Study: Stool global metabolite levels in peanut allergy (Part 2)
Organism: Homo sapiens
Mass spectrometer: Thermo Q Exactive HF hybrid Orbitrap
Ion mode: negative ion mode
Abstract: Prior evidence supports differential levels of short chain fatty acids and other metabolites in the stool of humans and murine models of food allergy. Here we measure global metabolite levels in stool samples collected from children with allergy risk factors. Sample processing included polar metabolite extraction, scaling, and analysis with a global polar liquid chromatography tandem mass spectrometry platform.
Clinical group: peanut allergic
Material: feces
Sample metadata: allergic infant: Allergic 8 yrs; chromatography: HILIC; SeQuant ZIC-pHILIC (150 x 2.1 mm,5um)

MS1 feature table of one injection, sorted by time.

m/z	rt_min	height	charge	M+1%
347.1460	7.78	1.1e5	-	-
127.9826	7.78	1.1e5	-	-
191.0016	7.78	1.1e5	-	-
155.0446	7.78	9.1e4	-	-
128.0630	7.78	9.1e4	-	-
205.9915	7.78	8.9e4	-	-
186.0766	7.78	8.7e4	-	-
121.0391	7.78	4.1e4	-	-
103.0391	7.81	1.7e5	-	-
297.1090	7.81	1.5e5	-	-
329.1028	7.81	1.3e5	1	23
164.0473	7.81	1.2e5	-	-
125.0347	7.81	1.1e5	-	-
184.0613	7.81	1.1e5	-	-
313.1405	7.81	9.9e4	-	-
121.0398	7.81	9.7e4	-	-
285.1091	7.81	8.1e4	-	-
147.0655	7.81	8.0e4	-	-
249.0978	7.81	7.4e4	-	-
263.0674	7.81	7.0e4	-	-
214.0715	7.81	7.0e4	-	-
128.0113	7.81	7.0e4	-	-
149.0448	7.81	6.3e4	-	-
256.2366	7.81	6.1e4	-	-
128.3517	7.81	5.8e4	-	-
103.9978	7.81	5.7e4	-	-
127.7182	7.81	4.9e4	-	-
213.0878	7.83	2.3e5	-	-
93.0335	7.83	2.1e5	-	-
117.0548	7.83	1.7e5	-	-
253.1302	7.83	1.1e5	-	-
101.0235	7.83	9.1e4	-	-
295.0679	7.83	8.6e4	-	-
279.1090	7.83	7.5e4	-	-
140.0474	7.83	7.2e4	-	-
283.0935	7.83	7.1e4	-	-
235.1703	7.83	6.8e4	-	-
190.0714	7.83	6.6e4	-	-
301.1404	7.83	6.3e4	-	-
199.0605	7.83	6.1e4	-	-
339.0722	7.83	4.9e4	-	-
199.0718	7.83	4.6e4	-	-
196.0610	7.83	4.1e4	-	-
159.0657	7.86	2.4e5	-	-
161.0326	7.86	1.2e5	-	-
199.1695	7.86	7.7e4	-	-
216.0872	7.86	7.5e4	-	-
129.0548	7.86	7.4e4	-	-
226.0353	7.86	6.7e4	-	-
137.0237	7.86	6.6e4	-	-
123.9014	7.86	6.5e4	-	-
241.1075	7.86	5.6e4	-	-
140.0477	7.86	5.1e4	-	-
129.0913	7.86	5.0e4	-	-
223.0332	7.86	4.6e4	-	-
299.2593	7.86	4.5e4	-	-
274.1294	7.86	4.3e4	-	-
115.0756	7.88	1.3e5	-	-
143.0455	7.88	4.8e4	-	-
157.0864	7.88	4.0e4	-	-
215.1035	7.88	3.8e4	-	-
131.0707	7.91	1.7e5	-	-
201.0402	7.91	6.8e4	-	-
176.0555	7.91	6.1e4	-	-
147.0655	7.91	5.9e4	-	-
113.0236	7.91	4.8e4	-	-
288.1089	7.91	4.6e4	-	-
281.0992	7.91	4.4e4	-	-
185.0562	7.94	1.3e5	-	-
165.0299	7.94	9.3e4	-	-
145.0501	7.94	6.8e4	-	-
114.0552	7.94	6.7e4	-	-
151.0394	7.94	5.7e4	-	-
219.1062	7.94	4.4e4	-	-
200.1006	7.94	4.1e4	-	-
263.1401	7.94	4.0e4	-	-
147.0291	7.97	7.6e4	-	-
131.0342	7.97	7.1e4	-	-
71.0127	7.97	6.0e4	-	-
91.0390	7.97	5.9e4	-	-
98.0237	7.97	5.1e4	-	-
117.0184	7.97	5.0e4	-	-
94.9961	7.97	4.2e4	-	-
173.0926	7.99	2.8e5	-	-
136.0397	7.99	2.5e5	-	-
269.0667	7.99	1.6e5	-	-
188.0921	7.99	7.9e4	-	-
157.0613	7.99	7.4e4	-	-
103.9981	7.99	5.7e4	-	-
132.0932	7.99	5.4e4	-	-
116.9277	7.99	5.2e4	-	-
271.1298	7.99	5.0e4	-	-
246.0980	7.99	4.5e4	-	-
152.0346	8.01	2.3e5	1	6
99.0441	8.01	2.2e5	-	-
128.0710	8.01	2.2e5	-	-
160.0609	8.01	1.9e5	-	-
233.0663	8.01	1.5e5	-	-
277.0928	8.01	1.4e5	-	-
231.0508	8.01	1.2e5	-	-
